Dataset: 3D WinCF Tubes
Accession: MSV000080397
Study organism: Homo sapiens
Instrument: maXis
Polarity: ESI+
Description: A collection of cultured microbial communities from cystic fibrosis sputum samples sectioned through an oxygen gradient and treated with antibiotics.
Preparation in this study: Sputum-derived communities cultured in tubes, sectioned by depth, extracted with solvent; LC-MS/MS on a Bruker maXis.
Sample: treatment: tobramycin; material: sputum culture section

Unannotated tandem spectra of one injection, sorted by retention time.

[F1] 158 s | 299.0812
ProductMz	Intensity
279.0661	20.0
277.0905	11.4
272.1000	11.8
266.1551	12.3
256.1234	12.5
252.8508	12.0
251.0995	11.0
239.0877	14.0
231.0601	13.3
229.1302	14.4
227.1636	12.7
213.0157	11.0
205.0520	12.3
175.1192	11.6
167.0900	11.6
158.0874	11.4
152.0680	12.3
149.1349	13.8
142.0617	12.5
136.0603	100.0
132.0835	11.6
130.0942	13.1
129.1053	19.8
120.0409	11.6
119.0329	15.9
116.0668	12.5
114.1027	11.0
112.0859	11.4
110.0694	15.7
105.1442	14.2
99.0505	14.0
98.9832	11.4
97.0240	28.0
84.9561	15.3
84.0437	19.1
68.9825	14.0

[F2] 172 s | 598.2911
ProductMz	Intensity
567.2216	11.2
555.2180	9.8
552.3270	11.9
525.2852	9.6
514.2470	17.1
513.7396	19.8
513.2366	100.0
497.9014	9.4
486.1244	10.3
475.7492	11.4
457.2241	9.6
438.2758	10.7
430.1877	13.9
428.2022	23.4
412.2199	12.3
411.2357	15.7
409.8542	11.6
390.6941	12.3
386.1965	9.6
372.1000	10.5
349.1809	11.6
342.2030	10.9
327.1736	9.8
304.1675	10.3
289.2396	10.5
242.1128	10.7
215.1393	9.6
212.1002	11.4
196.0501	11.6
189.0868	17.8
187.1046	15.0
171.0742	11.1
163.1083	15.0
155.0754	9.8
113.0690	10.2
97.0429	12.5

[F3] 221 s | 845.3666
ProductMz	Intensity
832.9980	15.7
681.3100	23.5
680.2921	24.1
637.2830	15.9
636.2696	83.0
635.3481	15.9
635.2658	100.0
618.3553	18.4
618.2437	28.6
617.2582	40.0
557.2463	17.3
551.2521	27.0
551.0740	16.2
470.1889	81.3
461.1288	16.8
442.1953	16.5
440.2156	36.8
423.1872	17.6
410.0462	16.8
406.2110	15.1
405.1712	28.4
399.2221	16.5
341.1479	49.5
313.1699	16.2
313.1395	24.9
295.1375	15.4
264.1285	15.9
258.1167	16.8
241.0772	15.7
230.1109	30.8
214.1164	18.7
214.0961	16.8
213.0835	30.5
142.0995	15.9
129.0554	16.2
84.0387	18.9

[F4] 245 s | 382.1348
ProductMz	Intensity
380.2224	7.2
364.1547	9.7
343.1001	9.1
335.0291	7.2
333.1180	8.5
304.9959	9.8
269.0818	7.5
251.1719	7.2
251.0569	9.4
250.1805	7.6
249.1094	6.9
247.1024	7.3
235.1969	9.5
219.0754	7.0
216.1254	7.2
210.0060	9.2
204.9267	8.8
202.1107	9.1
200.0332	9.7
194.1172	8.3
189.1338	8.9
187.7857	10.0
185.1445	8.2
184.1526	9.2
183.1474	100.0
178.9144	10.5
178.0619	7.2
173.0721	8.5
156.1359	30.2
152.0500	8.3
145.0484	8.5
136.9317	11.0
131.0824	10.0
120.0780	9.1
85.0569	9.4
73.0820	12.3

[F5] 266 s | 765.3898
ProductMz	Intensity
699.3166	13.5
643.0807	10.5
557.7860	10.5
556.3081	11.8
555.2932	23.2
524.2363	12.4
506.1709	11.2
505.2679	15.6
503.3439	11.2
464.2541	14.6
456.7807	11.0
377.9888	9.9
369.6641	11.4
357.9824	11.0
342.8826	13.3
308.1560	10.3
303.2000	11.4
303.1495	35.9
303.0478	11.0
302.1499	100.0
296.1218	11.6
295.1921	10.1
289.0967	11.8
280.0785	12.4
256.1407	10.8
229.1570	15.0
227.1603	11.6
226.1996	13.3
226.1549	18.8
221.0007	12.2
202.1133	10.1
156.0816	13.7
155.0848	14.1
133.0882	16.2
106.0306	16.9
103.0711	13.7

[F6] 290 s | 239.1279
ProductMz	Intensity
226.9273	11.1
200.0251	5.8
185.1178	6.7
182.1653	9.1
136.9460	6.0
134.9572	6.7
133.0587	8.4
131.0803	8.4
124.0046	11.1
119.0586	10.0
108.0671	11.2
106.9108	4.7
106.0513	8.3
106.0329	9.0
105.0310	100.0
104.9895	14.1
97.9888	10.4
88.0793	6.3
77.0323	28.0
64.9133	6.0

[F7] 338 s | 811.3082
ProductMz	Intensity
749.3687	5.5
673.6149	5.4
640.1350	6.2
627.0706	8.1
623.9037	5.9
608.9988	7.0
554.1580	7.4
537.1404	5.3
525.1969	6.3
490.8193	5.4
486.6751	6.3
437.2927	5.9
428.8826	6.0
428.1671	10.1
427.2005	6.2
427.1335	14.1
426.1393	33.0
425.2437	8.5
425.2142	6.0
425.1358	100.0
413.9882	7.1
407.2532	6.6
387.6654	7.0
378.2013	8.9
330.6985	8.1
307.0752	8.7
291.8850	6.4
277.2059	7.0
259.0614	7.0
210.1643	7.5
187.0344	7.1
184.0776	8.7
177.1107	9.9
176.0646	5.7
166.0584	5.3
115.0707	8.1

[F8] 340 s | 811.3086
ProductMz	Intensity
787.7273	8.7
774.9807	9.1
737.0301	6.6
733.7095	6.3
693.2849	6.5
662.1595	5.7
659.2522	5.9
650.8069	6.7
601.7218	8.5
588.1653	5.9
584.7042	8.2
514.7764	6.6
466.2099	6.9
461.0992	5.7
433.0137	6.9
427.1348	11.8
426.2401	7.5
426.1454	11.7
425.1360	100.0
423.3762	6.5
422.2317	9.3
421.2519	5.7
415.2839	6.3
409.1655	6.7
398.8848	6.9
397.2389	6.3
378.8747	6.7
372.2372	10.2
319.1327	6.3
309.0782	7.9
304.0836	5.4
264.9337	6.1
184.0861	6.9
176.0648	6.3
174.9929	5.9
161.0202	6.5

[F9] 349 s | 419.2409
ProductMz	Intensity
419.2409	100.0
404.2989	13.1
389.1235	6.9
388.6531	15.0
380.8704	7.9
372.2798	14.1
363.1505	12.4
355.2090	8.8
337.1942	14.1
328.9987	11.2
326.1743	8.6
325.2129	12.1
313.0894	10.9
304.0353	7.9
279.1493	9.8
264.9049	13.3
262.9446	5.7
240.0170	14.8
228.9438	7.6
228.0154	7.9
224.0763	16.4
221.1785	14.5
215.0661	9.5
211.9668	6.9
204.9895	12.6
202.1080	12.1
161.0455	10.9

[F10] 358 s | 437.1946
ProductMz	Intensity
437.1917	100.0
380.2846	8.6
375.1656	15.6
373.1392	11.0
358.0054	11.2
344.9696	12.3
334.2329	13.7
331.2233	10.6
331.0641	9.7
323.1905	13.4
317.1863	14.1
297.2441	14.5
295.1959	13.2
289.9427	11.5
285.1878	15.9
280.9755	12.3
258.2402	9.5
257.2253	11.0
242.1002	9.7
224.9727	9.7
205.9325	11.5
205.0520	10.6
203.9405	9.9
202.9736	9.9
202.1079	12.1
195.9885	11.0
188.1455	13.7
184.0696	9.9
176.0728	14.1
174.9141	11.2
149.1301	9.5
140.9951	12.1
135.0980	11.9
120.0888	9.3
107.0814	11.0
90.9720	16.5

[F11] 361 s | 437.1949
ProductMz	Intensity
437.1939	100.0
409.2025	6.9
376.2220	6.8
374.1273	6.3
358.2807	7.9
339.0734	6.0
337.1070	9.4
332.2231	7.1
324.2103	6.9
321.2427	8.7
321.0112	5.9
303.1109	18.1
302.9691	6.5
300.0420	8.7
293.9954	7.5
281.8931	8.7
279.7079	5.6
265.2418	6.9
264.9667	6.8
246.9467	5.6
235.1334	9.5
231.0605	7.6
211.0679	5.7
204.9385	6.8
180.9547	6.0
172.0630	8.4
165.0512	5.9
163.0271	6.1
157.1019	9.0
137.0204	5.6
121.0801	8.7
117.0736	7.4
112.1134	6.0
107.0815	6.4
99.9847	7.1
84.0790	8.3

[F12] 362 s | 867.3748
ProductMz	Intensity
824.9190	6.1
759.4993	5.8
745.0729	5.5
685.7646	5.2
668.8840	4.8
666.6443	5.2
660.6376	7.1
630.1377	5.4
603.5189	6.0
589.6910	6.4
580.2581	5.9
562.1199	6.6
557.1118	7.4
519.9455	7.0
481.7950	5.3
457.9809	5.8
456.1928	8.4
455.2199	4.7
455.1732	5.3
454.1760	16.6
453.2375	13.0
453.1693	100.0
438.2027	5.4
437.1900	15.2
435.9815	5.4
435.2057	4.7
405.2192	5.2
348.7687	5.1
331.0213	5.1
248.1383	5.3
229.1758	7.7
207.9977	7.0
192.0872	9.8
190.0539	6.4
168.9326	5.7
168.0373	7.9

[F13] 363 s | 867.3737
ProductMz	Intensity
852.9209	4.5
807.9796	4.6
769.0320	6.4
767.3461	4.1
696.9638	7.0
668.7693	5.4
605.5516	4.9
604.1426	4.3
591.5301	5.6
590.1192	4.5
584.2474	6.7
504.3436	4.2
463.8307	4.2
456.1648	5.5
455.1652	8.1
454.1706	16.9
453.2361	4.2
453.1685	100.0
452.9906	4.5
447.8563	4.7
442.2202	4.1
438.1804	4.2
437.1931	13.2
436.9439	5.9
411.0815	4.4
397.3854	5.7
334.9489	4.2
331.0639	6.0
327.0972	4.7
306.1564	4.6
302.1385	5.3
211.0443	6.7
168.0394	6.7
162.0535	4.0
138.1276	5.6
136.0005	4.9

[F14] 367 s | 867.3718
ProductMz	Intensity
456.1689	4.4
455.1701	13.1
454.1717	27.9
453.1685	100.0

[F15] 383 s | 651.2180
ProductMz	Intensity
609.1017	9.0
607.3026	7.3
605.3881	6.7
597.2628	6.4
594.0463	6.2
585.7229	11.2
575.2868	8.5
558.3116	7.4
557.2037	7.9
522.2489	6.8
517.2457	8.5
504.3743	7.8
494.7155	6.8
439.0902	7.4
419.2979	8.7
407.1488	10.3
400.9673	6.7
377.2971	8.8
377.1852	6.1
339.9953	7.3
338.1027	28.0
337.1496	13.4
337.1046	100.0
322.8862	10.2
314.8252	6.5
311.1221	8.2
261.1035	9.0
219.1751	7.0
217.1199	9.0
199.1763	6.4
197.1615	9.6
184.0801	8.2
177.0498	9.1
171.1328	7.0
162.0533	10.8
128.9402	7.1

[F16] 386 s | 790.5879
ProductMz	Intensity
788.6074	13.1
786.5909	9.7
729.2733	10.5
648.4958	9.9
617.3174	16.7
607.5561	10.5
606.5946	11.5
606.5449	9.9
605.5509	33.0
604.5185	10.1
603.5351	19.3
591.8149	13.3
470.1751	10.7
462.1792	9.9
363.8698	11.5
353.9580	10.3
353.1208	9.3
349.2540	11.9
342.2313	9.7
337.1023	9.9
334.7232	11.1
323.1578	10.7
310.2392	13.9
291.2061	11.3
267.2682	10.1
251.1558	11.3
244.0927	9.3
233.1695	24.3
186.0804	9.1
184.0726	100.0
183.1400	11.3
175.1316	17.1
158.0322	9.1
125.0002	11.5
121.0994	10.9
117.1012	13.3

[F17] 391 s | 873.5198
ProductMz	Intensity
636.3550	3.7
613.3441	4.6
599.3502	4.9
598.3286	4.2
597.3364	13.0
596.3329	54.0
595.4197	3.5
595.3314	100.0
594.2593	5.3
594.2221	3.1
593.3746	3.2
592.1888	3.5
557.0645	3.2
540.3484	3.3
539.2687	16.5
536.4923	3.3
483.2361	3.5
472.3469	3.2
354.1626	3.2
353.2272	4.5
353.1568	6.0
337.2053	3.0
335.1518	10.2
317.1418	4.8
302.1874	3.2
264.7077	4.8
216.9858	4.3
190.0537	3.0
162.0487	3.0
136.0726	3.8
104.1023	4.0

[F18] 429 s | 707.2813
ProductMz	Intensity
705.3860	3.7
646.9586	3.1
581.1957	3.8
565.5388	3.1
461.1034	3.1
368.1296	4.2
367.1483	7.0
366.1431	35.0
365.2974	3.3
365.1947	7.6
365.1360	100.0
364.9252	4.3
364.7847	5.5
362.8244	4.0
362.0373	3.3
360.2203	3.7
352.6656	3.5
300.0310	4.5
283.2776	3.3
282.2864	3.1
278.2165	4.3
278.1469	3.8
243.1188	3.1
201.1566	4.1
198.0784	3.1
184.0690	21.5
163.0723	3.7
159.9851	3.8
155.1270	3.9
146.9773	5.0
138.0506	3.8

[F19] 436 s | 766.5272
ProductMz	Intensity
762.5952	11.7
726.5058	10.4
677.0810	11.3
628.5396	11.5
627.5343	39.0
607.3662	11.1
605.5403	12.2
605.4376	11.7
577.5108	11.1
575.1915	10.7
561.5148	20.7
541.7248	10.7
496.8844	11.1
491.2464	11.3
371.1522	11.5
356.3180	10.7
353.2104	10.4
342.3121	11.9
341.3068	36.0
310.3092	10.4
297.6904	14.9
291.9800	11.5
291.2285	20.3
267.2704	10.4
265.1632	11.9
245.1840	14.3
186.0753	11.7
184.0719	100.0
175.0952	11.9
136.9176	12.6
133.0824	12.8
129.9104	10.4
123.1159	16.8
121.0578	11.9
89.0571	19.0
53.0249	10.4

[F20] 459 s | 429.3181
ProductMz	Intensity
429.3185	100.0
406.2954	11.4
405.1502	5.9
394.3203	7.5
376.0862	7.8
313.2017	5.3
292.3065	9.6
290.9182	5.9
288.2019	9.3
244.9011	8.4
241.1144	8.7
220.9329	9.2
210.9635	4.5
200.0838	7.2
188.9042	9.2
182.0952	8.9
168.0807	10.6
168.0395	5.0
167.0694	8.1
146.0749	7.9
144.0804	3.6
124.9981	7.2
116.9809	5.9
107.0792	8.7
94.0638	12.0
90.9719	6.8
86.0941	12.9

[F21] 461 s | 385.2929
ProductMz	Intensity
385.2956	100.0
383.2281	7.1
373.1733	11.5
368.3505	7.5
352.2175	13.1
349.2095	8.9
337.1644	10.4
325.3275	10.4
324.3297	44.8
313.2014	15.5
297.2208	10.6
295.3697	9.3
283.7744	5.5
274.2155	17.1
273.1335	8.4
262.2258	10.4
260.2499	11.7
242.8645	8.6
228.0930	8.2
219.0546	7.1
200.1258	11.1
197.1672	8.2
196.1330	11.3
182.0146	7.1
181.1360	6.7
175.1163	7.5
141.0540	7.8
135.0885	10.6
131.0822	8.9
123.1160	10.0
121.0601	8.6
114.0940	11.3
112.0415	10.2
109.0984	7.8
109.0569	14.9
102.0664	11.5

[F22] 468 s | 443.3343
ProductMz	Intensity
443.3351	100.0
441.1471	6.7
440.4059	8.6
424.3178	8.1
397.2630	8.8
394.1747	7.9
370.3415	6.5
367.3636	7.6
357.2312	7.6
341.3202	11.1
340.3553	7.7
339.2267	10.2
337.1978	8.1
323.2084	13.2
319.2076	6.2
307.2813	7.9
285.1629	11.3
284.2673	9.9
277.7693	8.1
268.8733	8.3
251.1689	7.9
235.2428	7.2
224.8923	9.9
205.1204	10.9
189.0328	7.6
180.9598	9.2
169.0875	6.5
165.0509	6.9
163.1106	18.1
147.0111	8.3
140.0667	8.6
125.0938	7.7
125.0249	9.2
115.0880	13.7
84.0771	9.9
47.9676	8.6

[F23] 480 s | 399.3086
ProductMz	Intensity
399.3098	100.0
397.2438	10.1
366.4165	12.2
355.2245	11.6
345.3056	8.4
339.2211	8.4
338.2032	8.6
331.1993	9.9
319.1861	11.2
314.2475	10.5
311.7260	7.6
311.2874	8.2
304.1877	9.1
296.2008	9.9
285.1107	11.6
243.1281	11.0
229.1152	8.2
216.0787	11.0
186.0789	11.8
184.0680	22.1
181.0158	10.3
180.9624	8.0
174.1026	13.5
171.0342	10.5
168.0421	9.9
157.0792	12.0
154.9365	7.8
149.0596	10.9
148.0348	9.0
145.0149	11.6
130.0625	9.1
123.0764	10.5
119.0823	8.4
118.9197	9.9
104.0990	10.9
86.0904	11.8

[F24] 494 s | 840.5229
ProductMz	Intensity
838.7687	15.8
838.6812	24.3
838.0492	15.0
837.6979	21.9
797.5155	15.0
784.5798	13.5
783.5677	20.6
782.5677	48.0
780.5516	14.8
779.6135	29.8
778.5941	24.5
778.2325	14.0
723.4817	20.3
655.5529	15.3
626.4193	14.5
617.3625	15.3
602.6097	13.5
599.4836	15.3
595.9672	16.9
577.5264	52.8
570.4346	18.2
529.3206	15.6
476.2121	14.2
458.2522	15.6
431.2534	19.5
252.2663	24.0
245.1874	15.6
230.1363	17.4
215.1242	16.6
211.2061	14.0
209.1254	14.8
185.0688	13.2
184.0710	100.0
177.1109	16.9
146.9763	13.7
138.0506	15.6

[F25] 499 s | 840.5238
ProductMz	Intensity
837.6624	28.1
836.6312	14.7
790.5256	13.9
784.5786	23.0
783.5613	19.3
782.5658	67.4
781.5869	15.0
724.4871	28.3
723.4854	27.0
719.3506	14.4
621.5883	13.6
604.6516	14.4
580.5441	16.8
579.5388	16.6
578.5261	18.4
577.5197	36.1
546.2742	15.2
493.2939	15.5
491.9747	13.6
487.3121	22.7
341.3572	17.1
283.0186	16.0
265.2503	19.0
264.2710	28.3
252.2885	13.4
239.2354	14.4
226.9480	13.4
204.0859	25.7
185.0851	17.7
184.0711	100.0
176.0887	16.8
155.1395	15.2
146.9843	14.2
144.0638	14.4
132.9967	13.4
109.0986	19.0

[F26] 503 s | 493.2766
ProductMz	Intensity
493.2779	33.4
435.3165	19.3
435.2717	26.9
399.2102	16.7
381.2020	15.4
380.1989	16.5
363.1747	24.5
333.2376	16.5
325.7289	16.2
323.3501	19.3
322.3474	17.7
317.1953	15.1
307.1089	29.5
291.8444	15.4
265.1149	17.0
263.1700	16.2
251.0466	33.7
243.1217	15.7
239.1479	15.1
225.0769	15.1
191.1017	15.4
191.0797	23.8
187.1460	15.9
185.0789	100.0
183.0644	23.0
177.1209	16.7
174.1392	16.7
167.0731	22.2
141.0824	17.7
140.0736	14.9
139.0710	46.5
135.0770	17.2
124.0840	16.2
95.0848	16.5
89.0575	16.7
79.0010	20.9

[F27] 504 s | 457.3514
ProductMz	Intensity
457.3482	100.0
455.3716	12.0
439.3490	7.6
438.3477	10.2
424.3379	6.2
420.3304	7.6
413.2488	6.4
400.3153	5.4
399.2621	5.0
396.3401	6.7
396.2530	7.3
385.3561	7.2
383.3413	6.0
382.4039	6.8
360.2429	7.2
358.3138	5.7
341.3533	6.9
337.1939	5.4
297.1389	9.5
289.0564	6.1
279.0660	5.4
273.1535	7.2
267.2165	6.2
248.1252	7.7
239.0907	5.4
228.0962	8.4
218.0879	10.3
199.0700	5.2
173.0208	9.0
170.0944	7.6
167.0823	6.9
150.1367	7.1
130.0556	7.6
124.9959	6.4
101.0659	7.5
90.0660	8.0

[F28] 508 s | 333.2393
ProductMz	Intensity
331.2055	8.9
276.8723	11.2
253.1577	9.7
230.1305	8.9
228.1085	10.5
224.1274	100.0
222.1078	7.7
219.1551	7.7
209.1027	6.5
202.0798	7.9
201.0920	10.3
200.0869	6.3
196.0944	11.8
195.0880	16.2
194.0814	22.7
192.1229	7.9
180.0651	12.4
167.0825	7.1
164.1049	12.4
163.1183	8.9
152.1054	28.0
150.0906	27.6
149.0867	9.1
137.0878	13.2
136.0726	10.1
136.0494	9.1
123.0457	10.7
115.8828	9.1
110.0996	11.2
108.0753	10.3
107.0876	12.6
107.0465	33.7
95.0788	32.7
91.0479	13.6
54.0755	10.5

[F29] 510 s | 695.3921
ProductMz	Intensity
695.3945	100.0
693.3872	8.8
678.5321	6.6
677.5073	8.8
633.4050	7.6
575.2504	7.6
552.3921	7.7
523.4686	9.3
510.4656	9.3
507.3154	7.1
488.2828	10.1
472.4118	8.1
434.3806	7.1
415.1914	7.1
367.2535	7.7
361.2289	9.3
344.1804	7.7
342.3021	7.0
337.0521	7.7
333.2383	10.6
306.9750	7.0
304.1529	7.4
283.1526	8.5
264.2713	7.6
229.1817	9.5
194.7717	6.6
186.0737	7.1
184.0708	17.7
165.1277	10.3
164.8111	12.2
163.1438	11.4
163.0752	7.3
155.1793	8.5
134.9803	7.1
123.0722	10.4
107.9658	11.2

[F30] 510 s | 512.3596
ProductMz	Intensity
440.2817	12.0
438.2859	24.6
382.2255	14.3
353.1629	10.9
340.2124	21.5
326.1606	22.9
312.2144	12.6
294.2060	26.3
286.1644	12.6
285.1597	16.8
284.1804	14.7
284.1487	29.7
270.1041	10.9
267.1464	11.2
266.1379	31.8
263.1221	13.9
256.1952	10.9
240.1404	12.8
239.1442	40.4
238.1430	100.0
228.0881	11.0
214.1140	11.6
201.1321	20.0
200.1263	49.5
182.0790	12.6
180.0412	12.2
168.0630	10.9
157.0545	12.2
149.0599	11.0
130.0717	13.1
128.0370	13.7
127.0374	33.2
109.0283	15.1
100.0483	17.1
99.0401	35.4
72.9140	12.4

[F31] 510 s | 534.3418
ProductMz	Intensity
534.3416	100.0
531.3978	8.7
531.3206	10.2
495.3052	10.0
481.5068	9.4
479.2848	8.7
474.2758	8.3
450.8195	11.6
423.2196	8.7
422.2132	28.2
401.0203	8.7
370.2462	8.7
367.1582	8.7
366.1648	10.3
363.2038	8.9
345.1842	8.9
338.2352	8.7
309.2046	9.2
289.1447	9.4
282.2869	10.0
278.1805	11.8
274.1141	8.9
267.1234	11.3
251.0935	10.3
250.0614	13.5
249.1130	13.5
237.1586	9.0
234.9931	8.9
223.1044	9.2
203.1126	9.0
195.1103	8.1
179.1115	11.3
163.0752	10.7
147.1149	10.7
142.0761	9.8
133.0977	8.3

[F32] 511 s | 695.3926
ProductMz	Intensity
695.3875	100.0
692.5001	8.1
691.4542	9.2
675.4846	8.5
651.3141	9.7
639.4670	12.4
635.3817	13.6
626.1706	8.9
565.2950	9.0
563.4816	8.5
552.5098	14.5
551.5599	9.2
513.8387	9.7
513.2892	13.3
475.3363	9.7
461.3425	9.7
447.7135	8.7
443.2870	8.3
437.1643	10.1
424.2479	9.7
367.7864	11.7
354.1043	10.8
347.2624	9.0
332.1464	9.2
317.1791	9.4
309.1306	10.6
299.2224	8.5
277.1400	8.9
253.0703	11.0
241.1947	8.3
207.0608	10.8
194.1366	8.7
184.0708	10.4
179.1431	10.1
164.0105	8.7
143.0776	9.2

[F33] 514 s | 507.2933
ProductMz	Intensity
507.2937	53.2
505.4515	10.3
449.2838	11.1
448.2699	13.0
447.2772	48.7
433.3572	12.2
417.2753	13.2
395.1653	24.8
392.2075	10.9
336.1470	10.3
335.2822	14.9
335.1856	18.3
335.1458	35.1
296.1597	12.6
253.1371	22.3
239.0932	12.6
219.2108	13.2
211.0877	9.9
199.0983	11.3
198.0864	11.8
197.0782	69.3
196.9358	11.5
184.0695	10.3
179.0691	100.0
161.0553	11.1
153.0542	12.6
151.1175	15.5
151.0737	42.4
135.0765	10.9
133.0625	26.1
121.0952	10.3
121.0602	12.6
110.0703	11.8
108.0896	11.6
105.0646	11.6
78.9940	9.9

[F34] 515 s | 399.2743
ProductMz	Intensity
397.2984	9.6
381.3901	8.5
339.2119	8.0
334.2256	9.4
329.2004	8.5
321.2065	10.1
264.2620	10.1
253.0626	8.8
252.2631	6.9
251.2633	6.5
243.2025	8.0
234.1798	9.4
229.1031	6.1
227.1272	9.7
214.1137	9.6
200.1654	9.4
196.0886	8.6
185.0715	9.3
184.0752	17.7
165.8870	7.3
155.0553	15.8
154.0741	11.0
154.0556	6.7
153.0837	10.9
153.0525	100.0
152.8379	7.5
135.1118	7.7
135.0402	7.3
131.0847	11.7
127.1521	11.7
119.0823	11.2
107.0566	9.6
103.0914	7.0
97.0244	6.7
95.0845	12.3
81.0667	11.2

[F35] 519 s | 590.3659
ProductMz	Intensity
590.3630	100.0
588.3521	15.3
530.3426	17.6
480.2635	8.8
421.2566	13.3
407.2776	9.2
407.2294	13.1
371.1410	9.4
320.1490	10.1
303.0652	10.1
288.1532	9.5
265.1094	16.7
264.1514	9.5
263.1474	10.7
262.1436	10.2
242.0969	8.5
237.1122	12.1
234.1498	23.8
223.1515	8.4
223.0972	49.5
217.1143	11.4
216.1403	9.8
216.1193	8.9
205.0863	13.0
195.1321	8.4
193.1020	9.2
191.0990	8.8
188.1399	8.7
184.0708	18.3
174.1261	10.0
152.0793	8.4
148.1218	8.9
147.0736	8.4
135.0493	10.1
131.0914	10.2
122.9485	8.4

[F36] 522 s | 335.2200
ProductMz	Intensity
335.2239	8.9
333.3467	5.8
296.9094	4.8
296.1427	5.2
255.1318	8.5
230.1394	7.8
224.1222	10.3
224.0894	9.9
218.8843	8.3
193.9926	8.3
184.8661	11.1
169.8793	6.0
169.0280	6.6
169.0021	10.3
168.0271	100.0
148.0870	12.7
140.0337	9.7
132.0721	9.1
122.0245	11.5
115.0517	8.3
107.0834	14.3
81.0354	10.3

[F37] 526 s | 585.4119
ProductMz	Intensity
582.4191	13.4
528.3219	12.8
421.2588	35.2
399.3692	14.7
354.2289	49.5
343.1852	13.9
337.2175	16.8
336.2141	18.3
334.1895	13.6
322.1552	17.9
310.2119	15.6
298.1913	13.4
298.1589	27.9
281.1587	25.6
280.1545	100.0
278.1375	40.1
265.1056	13.2
262.1422	24.5
253.1409	26.9
244.1323	23.0
235.1387	13.4
234.1475	53.1
232.1342	15.4
223.1308	13.0
216.1386	13.4
214.1246	23.2
209.1314	12.8
200.1459	13.4
190.1579	29.6
173.0185	15.8
150.0687	14.5
125.0961	15.6
111.1136	12.6
107.0814	12.4
95.0827	12.6
84.0771	13.4

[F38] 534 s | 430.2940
ProductMz	Intensity
430.2941	100.0
427.3042	9.8
425.1351	6.2
374.2231	6.7
320.1851	7.7
319.1726	42.7
318.1699	53.7
317.2325	7.4
311.2982	6.2
300.0693	6.5
257.9977	7.2
249.0972	6.6
237.8416	8.0
228.9379	8.4
222.1226	8.3
207.1068	8.7
195.1213	9.4
195.0642	6.3
186.0926	7.0
185.0848	7.3
184.0724	7.7
181.0856	9.1
176.1046	7.0
168.0706	6.3
167.0715	8.8
166.8846	9.4
163.0142	6.3
148.1099	7.6
136.0726	9.8
129.0737	6.1
123.0457	6.9
121.0800	6.3
121.0603	13.6
120.0758	7.7
109.0612	7.8
107.0465	8.9

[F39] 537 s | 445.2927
ProductMz	Intensity
445.2932	100.0
443.3224	5.9
443.2800	4.6
402.3064	4.1
401.3062	6.3
392.2310	4.4
391.2671	3.6
391.2278	4.4
390.2343	7.6
389.3000	4.0
389.2313	27.7
373.2005	4.7
368.0685	3.8
336.1871	3.6
334.1707	7.8
333.1651	48.5
332.1845	4.5
277.1085	7.1
248.1033	4.4
244.1489	5.3
218.9812	3.6
210.1184	4.7
209.1171	4.6
207.1409	4.7
181.0532	3.6
177.0341	4.4
176.0569	4.6
175.0650	7.0
167.0283	3.9
155.0602	5.8
139.1130	3.6
131.0846	3.9
95.0884	4.7
86.0923	4.4
84.0788	5.7
82.0730	7.2

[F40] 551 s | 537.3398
ProductMz	Intensity
537.3380	100.0
535.3175	14.8
519.2789	10.9
481.2683	13.7
478.3195	13.3
477.3192	14.2
425.2118	21.4
423.1926	13.1
408.2803	16.6
395.3636	13.9
367.2266	11.9
367.1961	11.5
296.1457	16.4
282.2751	12.2
276.1240	13.3
268.1274	11.3
264.1226	11.7
256.2625	14.8
254.1426	36.9
253.1229	12.2
248.1300	13.3
237.1336	22.4
236.1259	22.4
219.1404	12.2
213.0746	23.9
204.1402	19.5
195.0569	10.8
193.0458	29.0
191.1056	19.0
174.1263	12.8
139.0715	18.4
137.0564	18.2
123.0765	13.1
109.0612	13.0
107.0465	11.7
92.0522	13.1
